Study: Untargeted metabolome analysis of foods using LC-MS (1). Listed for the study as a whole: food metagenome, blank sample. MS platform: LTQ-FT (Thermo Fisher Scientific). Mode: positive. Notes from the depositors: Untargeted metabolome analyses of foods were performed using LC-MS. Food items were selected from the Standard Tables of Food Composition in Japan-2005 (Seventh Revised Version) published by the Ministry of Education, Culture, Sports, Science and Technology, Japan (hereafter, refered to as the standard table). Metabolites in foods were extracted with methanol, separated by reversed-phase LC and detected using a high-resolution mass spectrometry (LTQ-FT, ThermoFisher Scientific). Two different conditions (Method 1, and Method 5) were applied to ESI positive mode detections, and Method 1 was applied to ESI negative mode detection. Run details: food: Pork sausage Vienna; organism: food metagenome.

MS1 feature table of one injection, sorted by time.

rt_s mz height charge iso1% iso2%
3227 932.775 2.4e4 - - -
3229 933.026 5.8e4 2 73 -
3229 1162.826 1.9e4 - - -
3242 785.281 4.3e4 1 41 10
3251 911.448 2.3e4 2 108 -
3268 662.237 7.3e4 1 36 -
3274 755.864 2.0e4 2 108 -
3283 811.896 4.9e4 2 83 -
3302 664.253 7.7e4 1 30 6
3323 344.149 2.1e4 1 20 -
3346 649.252 5.7e4 1 38 9
3348 427.197 5.7e4 1 24 -
3348 1030.298 3.9e4 1 56 35
3348 627.252 3.5e4 1 38 10
3375 927.457 3.0e4 2 103 -
3382 271.092 1.5e4 - - -
3384 638.234 3.2e4 1 34 -
3398 739.275 5.1e4 1 35 7
3400 407.206 2.1e4 1 19 -
3402 302.138 1.5e4 - - -
3406 344.149 6.8e4 1 20 -
3406 457.208 3.3e4 1 35 -
3406 687.291 2.5e4 1 41 12
3406 631.276 1.6e4 1 35 -
3428 638.234 2.7e4 1 33 -
3446 631.276 2.6e4 1 29 -
3446 346.165 1.6e4 - - -
3456 739.275 4.6e4 1 40 9
3462 516.299 4.8e4 1 30 -
3462 419.170 1.6e4 1 31 -
3466 346.165 1.5e4 1 21 -
3526 989.527 3.5e4 1 52 18
3526 638.234 2.3e4 1 37 -
3528 281.186 2.1e4 1 16 -
3543 281.186 2.2e4 - - -
3554 281.186 2.2e4 - - -
3571 638.234 2.2e4 1 33 -
3583 402.149 1.5e4 1 18 -
3590 281.186 1.6e4 1 12 -
3606 281.186 1.6e4 1 18 -
